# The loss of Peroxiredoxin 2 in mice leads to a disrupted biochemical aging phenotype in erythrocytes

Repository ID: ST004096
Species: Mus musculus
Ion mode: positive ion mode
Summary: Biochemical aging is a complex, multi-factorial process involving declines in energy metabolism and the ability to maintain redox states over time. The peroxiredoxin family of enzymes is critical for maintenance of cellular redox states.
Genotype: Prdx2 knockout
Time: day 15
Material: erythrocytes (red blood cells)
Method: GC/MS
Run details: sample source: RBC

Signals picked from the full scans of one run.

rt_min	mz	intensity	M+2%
17.27	145.1	6.3e4	-
17.27	61.0	6.0e4	-
17.28	221.0	2.4e5	-
17.28	146.0	8.1e4	-
17.28	96.9	1.1e5	-
17.28	356.2	7.6e4	-
17.29	204.2	8.5e4	-
17.29	324.3	7.4e4	-
17.29	489.1	7.4e4	-
17.29	265.1	2.3e5	-
17.29	248.7	8.2e4	-
17.29	329.3	8.2e4	-
17.29	399.2	6.7e4	-
17.29	219.1	9.2e4	-
17.29	267.6	7.3e4	-
17.30	340.1	1.2e5	-
17.30	415.1	9.4e4	-
17.30	116.9	8.1e4	-
17.30	131.0	7.4e4	-
17.30	135.0	1.2e5	-
17.30	203.0	8.5e4	-
17.30	57.1	6.9e4	-
17.31	249.1	1.1e5	-
17.32	399.1	7.7e4	-
17.32	115.1	7.0e4	-
17.32	295.1	6.8e4	-
17.32	354.6	1.1e5	-
17.32	135.1	1.6e5	-
17.32	145.9	1.2e5	-
17.32	194.6	6.1e4	-
17.33	329.1	7.9e4	-
17.34	324.7	1.4e5	-
17.34	119.1	1.0e5	-
17.34	134.1	8.9e4	-
17.34	132.3	8.5e4	-
17.34	239.2	7.2e4	-
17.34	71.9	6.8e4	-
17.34	179.1	1.0e5	-
17.34	355.9	8.5e4	-
17.34	503.2	7.0e4	-
17.34	95.4	7.0e4	-
17.34	121.2	6.2e4	-
17.35	96.4	1.8e5	-
17.35	165.0	8.9e4	-
17.35	339.5	9.8e4	-
17.35	279.4	7.5e4	-
17.36	428.7	1.1e5	-
17.36	81.2	6.0e4	-
17.37	205.5	1.7e5	-
17.37	354.4	7.2e4	-
17.37	264.6	9.9e4	-
17.37	219.2	9.1e4	-
17.37	266.7	8.8e4	-
17.37	337.5	6.2e4	-
17.38	431.2	7.4e4	-
17.38	223.2	7.3e4	-
17.38	190.2	8.6e4	-
17.38	118.7	7.2e4	-
17.38	134.1	7.0e4	-
17.38	119.4	6.9e4	-
17.38	203.2	6.6e4	-
17.39	221.2	2.1e5	-
17.39	326.4	8.9e4	-
17.39	87.2	7.8e4	-
17.39	356.2	8.7e4	-
17.39	131.2	6.8e4	-
17.40	71.5	8.7e4	-
17.40	194.1	7.5e4	-
17.40	144.7	6.0e4	-
17.41	280.2	1.4e5	-
17.41	210.2	9.7e4	-
17.41	312.5	1.1e5	-
17.41	222.1	6.5e4	-
17.41	117.1	6.7e4	-
17.42	311.4	2.6e5	-
17.42	416.0	7.0e4	-
17.42	162.7	6.3e4	-
17.42	132.3	6.7e4	-
17.43	311.0	1.5e5	-
17.43	115.1	6.0e4	-
17.43	253.2	1.1e5	-
17.44	266.0	8.4e4	-
17.44	220.2	6.2e4	-
17.44	239.1	6.9e4	-
17.44	251.0	9.4e4	-
17.44	203.2	6.2e4	-
17.45	205.5	1.7e5	-
17.45	327.9	8.8e4	-
17.45	339.9	7.1e4	-
17.45	248.8	7.0e4	-
17.45	338.6	6.0e4	-
17.45	189.9	7.2e4	-
17.46	195.1	8.6e4	-
17.46	294.7	6.9e4	-
17.46	77.0	6.9e4	-
17.46	357.2	8.6e4	-
17.46	178.9	1.0e5	-
17.46	311.1	6.7e4	-
17.47	103.1	7.2e4	-
17.47	503.2	6.9e4	-
